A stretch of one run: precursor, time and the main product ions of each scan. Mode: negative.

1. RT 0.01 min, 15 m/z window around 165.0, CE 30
68.994 12 / 102.987 87 / 103.988 12 / 104.985 15 / 116.927 100 / 117.927 13 / 118.965 13 / 130.982 100 / 131.983 14 / 132.980 29 / 136.931 47 / 138.928 16 / 142.924 18 / 154.946 11 / 160.841 14 / 160.934 11 / 162.838 15 / 163.839 11

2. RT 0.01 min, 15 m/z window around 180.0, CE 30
118.965 60 / 125.096 4 / 146.960 100 / 147.964 2 / 150.953 3 / 154.946 5 / 174.955 7

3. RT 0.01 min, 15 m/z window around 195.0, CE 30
57.033 6 / 61.987 7 / 70.427 4 / 71.719 4 / 111.080 5 / 113.280 4 / 115.802 4 / 125.096 6 / 135.044 5 / 139.112 100 / 140.115 8 / 153.913 5 / 160.976 14 / 170.936 8 / 172.885 12 / 172.933 5 / 183.102 40 / 194.905 8

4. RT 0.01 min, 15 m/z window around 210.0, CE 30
79.956 4 / 118.965 8 / 134.959 9 / 142.924 6 / 144.008 8 / 146.961 6 / 152.970 14 / 154.968 6 / 162.955 9 / 168.902 5 / 177.902 15 / 180.737 4 / 180.965 100 / 181.966 19 / 182.962 20 / 186.914 7 / 207.012 5 / 208.960 8

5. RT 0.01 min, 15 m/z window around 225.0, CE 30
79.956 4 / 94.979 4 / 114.934 4 / 152.933 6 / 168.948 4 / 170.943 7 / 178.932 23 / 180.928 6 / 182.954 4 / 184.875 5 / 186.173 4 / 186.873 4 / 196.943 100 / 197.943 4 / 198.939 12 / 200.935 4 / 204.951 6 / 224.938 8

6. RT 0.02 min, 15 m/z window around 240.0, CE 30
56.351 18 / 79.956 34 / 91.762 21 / 102.987 31 / 116.927 100 / 130.982 34 / 146.960 50 / 152.492 17 / 178.952 18 / 181.160 27 / 194.905 35 / 194.926 46 / 196.943 18 / 206.947 26 / 212.938 24 / 214.913 20 / 216.967 40 / 225.149 49

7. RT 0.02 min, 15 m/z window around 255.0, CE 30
102.987 58 / 104.983 32 / 118.965 47 / 120.961 22 / 130.982 47 / 146.960 100 / 148.956 33 / 174.955 53 / 194.929 20 / 204.952 33 / 210.903 54 / 212.900 33 / 219.846 22 / 220.929 29 / 222.924 32 / 232.946 55 / 238.899 37 / 255.233 40

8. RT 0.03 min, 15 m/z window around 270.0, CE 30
91.176 3 / 104.983 9 / 118.965 37 / 130.983 13 / 132.978 6 / 136.551 4 / 136.931 9 / 138.928 4 / 146.960 100 / 148.956 4 / 157.303 3 / 158.977 6 / 164.926 7 / 174.955 67 / 192.934 7 / 220.929 17 / 227.054 3 / 248.923 30

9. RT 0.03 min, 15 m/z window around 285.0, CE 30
102.987 12 / 118.965 12 / 120.961 32 / 130.982 47 / 131.983 7 / 132.980 8 / 146.960 100 / 148.956 22 / 158.977 22 / 160.975 5 / 164.926 6 / 172.624 4 / 174.955 69 / 194.929 6 / 222.924 7 / 250.921 10 / 278.913 4 / 283.265 5

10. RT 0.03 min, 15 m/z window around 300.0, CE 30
118.965 14 / 136.931 4 / 146.960 100 / 164.926 4 / 174.955 78 / 299.097 2

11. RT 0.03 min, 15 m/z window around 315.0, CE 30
81.764 18 / 81.893 21 / 91.761 30 / 105.258 18 / 108.817 18 / 111.645 21 / 118.965 22 / 123.666 20 / 146.960 100 / 160.975 31 / 171.026 20 / 174.955 61 / 178.948 28 / 312.789 21 / 313.111 45

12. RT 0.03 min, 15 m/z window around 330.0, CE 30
51.965 34 / 54.931 33 / 56.437 38 / 68.414 41 / 86.197 43 / 89.880 47 / 92.778 50 / 101.770 40 / 114.255 46 / 120.288 41 / 121.862 42 / 130.652 40 / 142.614 42 / 146.960 100 / 150.936 60 / 309.766 47

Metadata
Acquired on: Thermo Q Exactive Orbitrap
Run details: material: small molecule standard mixes; method: negative ion mode, C18 reversed phase; run type: standard; sample source: standards (STD); pulldowngroup: standards; chromatography: Reversed phase; Thermo Hypersil GOLD aQ C18 (100 x 2.1mm,1.9um)
Data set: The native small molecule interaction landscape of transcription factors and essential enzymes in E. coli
